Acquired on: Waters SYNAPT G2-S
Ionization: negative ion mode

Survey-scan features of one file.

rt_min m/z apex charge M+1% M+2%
13.31 183.012 3.3e2 - - -
13.31 644.758 3.1e2 - - -
13.31 518.818 2.1e2 - - -
13.31 408.852 1.7e2 - - -
13.45 102.934 2.7e3 - - -
13.45 114.989 7.5e2 - - -
13.51 187.942 2.1e3 1 15 -
13.51 134.865 2.0e3 - - -
13.51 132.868 1.6e3 - - -
13.51 231.931 1.3e3 - - -
13.51 135.971 1.0e3 - - -
13.51 240.910 7.8e2 - - -
13.51 102.972 5.3e2 - - -
13.51 310.857 3.9e2 - - -
13.51 328.902 3.5e2 - - -
13.59 288.618 1.6e3 2 26 -
13.59 164.927 1.2e3 - - -
13.59 280.622 1.1e3 - - -
13.59 200.881 1.0e3 - - -
13.59 268.868 9.9e2 - - -
13.59 168.989 9.8e2 - - -
13.65 246.074 2.1e3 2 26 -
13.65 238.077 1.5e3 2 34 -
13.65 245.067 8.8e2 - - -
13.65 232.059 6.2e2 - - -
13.65 265.827 5.0e2 - - -
13.65 258.915 4.9e2 - - -
13.65 149.994 4.7e2 - - -
13.65 324.863 4.5e2 - - -
13.65 247.074 4.2e2 - - -
13.65 225.068 3.0e2 - - -
13.65 250.839 3.0e2 - - -
13.65 440.886 2.9e2 - - -
13.72 194.905 1.6e3 - - -
13.72 150.915 1.4e3 - - -
13.72 311.831 5.6e2 - - -
13.72 375.843 4.5e2 - - -
13.72 475.802 3.1e2 - - -
13.72 306.829 1.4e2 - - -
13.78 371.898 5.9e2 - - -
13.78 217.860 5.3e2 - - -
13.78 326.902 4.7e2 - - -
13.78 339.825 4.3e2 - - -
13.78 459.831 3.9e2 - - -
13.78 618.784 3.5e2 - - -
13.78 506.770 1.9e2 - - -
13.84 262.857 1.7e3 - - -
13.84 307.855 1.3e3 - - -
13.84 294.829 6.6e2 - - -
13.84 166.910 6.4e2 - - -
13.84 218.868 6.4e2 - - -
13.84 135.902 6.3e2 - - -
13.84 152.922 5.2e2 - - -
13.84 531.754 4.0e2 - - -
13.84 227.884 3.5e2 - - -
13.84 206.972 3.2e2 - - -
13.84 469.778 3.1e2 - - -
13.84 162.933 2.5e2 - - -
13.84 153.920 1.9e2 - - -
13.84 275.905 1.7e2 - - -
13.84 524.739 1.7e2 - - -
13.92 356.829 2.1e3 1 16 -
13.92 488.827 1.0e3 - - -
13.92 492.802 9.1e2 - - -
13.92 263.864 8.9e2 - - -
13.92 143.935 6.9e2 - - -
13.92 418.839 6.5e2 - - -
13.92 350.857 6.4e2 - - -
13.92 475.831 6.0e2 - - -
13.92 527.813 3.8e2 - - -
13.92 324.859 3.8e2 - - -
13.92 407.814 3.7e2 - - -
13.92 225.897 3.5e2 - - -
13.92 191.936 3.0e2 - - -
13.92 495.842 3.0e2 - - -
13.92 379.819 2.9e2 - - -
13.92 439.886 2.9e2 - - -
13.92 388.799 2.7e2 - - -
13.92 422.820 2.7e2 - - -
13.92 456.788 2.6e2 - - -
13.92 550.794 2.6e2 - - -
13.92 408.814 2.4e2 - - -
13.92 486.784 2.2e2 - - -
13.92 410.812 2.1e2 - - -
13.92 543.783 1.9e2 - - -
13.92 366.887 1.8e2 - - -
13.98 207.930 1.6e3 - - -
13.98 291.882 8.7e2 - - -
13.98 278.852 7.0e2 - - -
13.98 428.793 6.1e2 - - -
13.98 241.882 6.1e2 - - -
13.98 582.771 5.8e2 - - -
13.98 595.697 5.1e2 - - -
13.98 244.881 4.1e2 - - -
13.98 660.707 3.7e2 - - -
13.98 339.859 3.5e2 - - -
13.98 190.873 3.2e2 - - -
13.98 395.780 2.9e2 - - -
13.98 215.866 2.5e2 - - -
13.98 437.811 2.4e2 - - -
13.98 592.725 2.4e2 - - -
13.98 659.706 2.0e2 - - -
13.98 165.923 1.9e2 - - -
13.98 245.875 1.9e2 - - -
14.05 240.904 9.2e2 - - -
14.05 443.830 6.1e2 - - -
14.05 371.901 5.5e2 - - -
14.05 346.838 5.2e2 - - -
14.05 463.766 4.6e2 - - -
14.05 776.633 4.3e2 - - -
14.05 605.754 3.9e2 - - -
14.05 394.891 2.7e2 - - -
14.05 187.881 2.2e2 - - -
14.05 354.853 1.8e2 - - -
14.05 369.860 1.8e2 - - -
14.05 508.773 1.7e2 - - -
14.11 424.816 1.6e3 - - -
14.11 271.873 6.7e2 1 28 -
14.11 117.936 5.7e2 - - -
14.11 556.811 3.9e2 - - -
14.11 624.800 3.7e2 1 44 -
14.11 418.847 3.7e2 - - -
14.11 353.855 3.3e2 - - -
14.11 564.768 2.7e2 - - -
14.11 560.789 2.1e2 - - -
14.11 312.839 2.0e2 - - -
14.11 446.902 2.0e2 - - -
14.19 375.876 6.9e2 - - -
14.19 163.941 6.0e2 - - -
14.19 427.856 5.8e2 - - -
14.19 254.924 5.1e2 - - -
14.19 556.815 3.8e2 - - -
14.19 497.818 3.4e2 - - -
14.19 354.834 3.0e2 - - -
14.19 357.867 2.8e2 - - -
14.19 401.830 2.8e2 - - -
14.19 445.843 2.4e2 - - -
14.19 699.698 2.0e2 - - -
14.25 489.827 2.7e2 - - -
14.25 556.742 2.0e2 - - -
14.25 582.879 2.0e2 - - -
14.30 247.894 3.8e2 - - -
14.30 410.781 2.1e2 - - -
14.30 760.771 1.2e2 - - -
14.30 178.978 1.2e2 - - -
14.38 421.808 2.4e2 - - -
14.38 149.928 2.3e2 - - -
14.44 417.837 1.1e2 - - -
14.57 377.855 2.2e2 - - -
14.57 597.779 1.6e2 - - -
14.57 491.804 1.5e2 - - -
14.65 178.950 1.3e2 - - -
